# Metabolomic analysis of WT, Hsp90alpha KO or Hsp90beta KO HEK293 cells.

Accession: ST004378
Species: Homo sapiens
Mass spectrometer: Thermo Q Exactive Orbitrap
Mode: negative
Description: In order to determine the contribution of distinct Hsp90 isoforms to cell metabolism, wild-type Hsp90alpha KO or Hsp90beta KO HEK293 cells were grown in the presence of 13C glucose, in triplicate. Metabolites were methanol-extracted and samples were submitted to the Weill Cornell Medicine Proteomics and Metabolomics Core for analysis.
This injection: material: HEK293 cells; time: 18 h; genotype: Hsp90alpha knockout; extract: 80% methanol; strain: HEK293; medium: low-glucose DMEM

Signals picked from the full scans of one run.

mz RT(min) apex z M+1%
270.084 6.94 4.2e4 - -
382.097 6.94 4.0e4 - -
398.074 6.94 3.3e4 - -
376.093 6.96 1.8e5 1 11
219.101 6.96 1.4e5 - -
508.166 6.96 6.3e4 - -
156.812 6.96 5.6e4 - -
338.062 6.96 5.3e4 - -
218.121 6.96 5.3e4 - -
700.297 6.96 5.1e4 - -
75.014 6.96 5.0e4 - -
153.493 6.96 4.7e4 - -
278.771 6.96 4.7e4 - -
475.169 6.96 4.2e4 - -
218.083 6.96 3.8e4 - -
222.884 6.96 3.8e4 - -
481.178 6.96 3.8e4 - -
218.018 6.96 3.7e4 - -
332.096 6.96 3.6e4 - -
152.083 6.96 3.3e4 - -
382.109 6.98 3.1e5 1 17
303.081 6.98 2.5e5 - -
146.082 6.98 2.3e5 - -
272.090 6.98 2.1e5 1 22
240.085 6.98 9.6e4 - -
486.184 6.98 7.7e4 - -
458.096 6.98 7.0e4 - -
452.171 6.98 6.4e4 - -
447.167 6.98 6.2e4 - -
535.182 6.98 5.3e4 - -
98.656 6.98 4.6e4 - -
431.188 6.98 3.5e4 - -
95.262 6.98 3.3e4 - -
541.199 7.00 1.3e5 - -
358.065 7.00 1.1e5 - -
517.155 7.00 9.3e4 - -
316.071 7.00 7.5e4 - -
352.049 7.00 4.2e4 - -
249.055 7.00 3.7e4 - -
363.141 7.02 1.8e5 - -
130.126 7.02 1.5e5 - -
86.308 7.02 1.3e5 - -
252.065 7.02 9.9e4 - -
318.029 7.02 9.0e4 - -
130.097 7.02 8.9e4 - -
464.113 7.02 6.8e4 - -
453.183 7.02 6.4e4 - -
146.947 7.02 6.3e4 - -
95.260 7.02 4.7e4 - -
303.050 7.02 4.5e4 - -
371.180 7.04 1.9e5 - -
627.230 7.04 7.7e4 - -
143.021 7.04 5.7e4 - -
188.191 7.04 4.5e4 - -
288.077 7.06 4.1e5 1 16
283.164 7.06 4.0e5 1 16
131.084 7.06 3.8e5 - -
129.019 7.06 2.3e5 - -
359.150 7.06 1.5e5 - -
132.057 7.06 1.1e5 - -
365.167 7.06 1.1e5 - -
228.064 7.06 8.6e4 - -
332.145 7.06 6.8e4 - -
529.169 7.06 5.3e4 - -
116.072 7.08 4.0e5 - -
294.094 7.08 2.1e5 - -
441.153 7.08 1.1e5 - -
343.172 7.08 9.6e4 - -
190.043 7.08 7.3e4 - -
205.118 7.08 4.8e4 - -
523.156 7.08 4.2e4 - -
299.138 7.08 3.6e4 - -
328.069 7.08 3.4e4 - -
198.075 7.10 1.2e5 - -
226.075 7.10 8.7e4 - -
152.035 7.10 7.3e4 - -
349.161 7.10 5.7e4 - -
272.099 7.12 2.3e5 - -
370.079 7.12 1.8e5 - -
147.066 7.12 1.7e5 - -
128.072 7.12 9.5e4 - -
252.083 7.12 7.5e4 - -
246.066 7.12 6.8e4 - -
346.035 7.12 6.5e4 - -
371.143 7.12 4.9e4 - -
174.077 7.12 4.6e4 - -
239.067 7.12 3.5e4 - -
239.140 7.12 3.5e4 - -
188.046 7.14 1.6e5 - -
196.073 7.14 9.4e4 - -
234.036 7.14 5.2e4 - -
178.062 7.14 5.0e4 - -
171.077 7.14 4.9e4 - -
133.061 7.16 1.8e5 - -
149.073 7.16 7.0e4 - -
215.065 7.16 6.3e4 - -
177.087 7.16 6.0e4 - -
274.097 7.16 5.1e4 - -
252.145 7.16 4.3e4 - -
193.096 7.16 3.9e4 - -
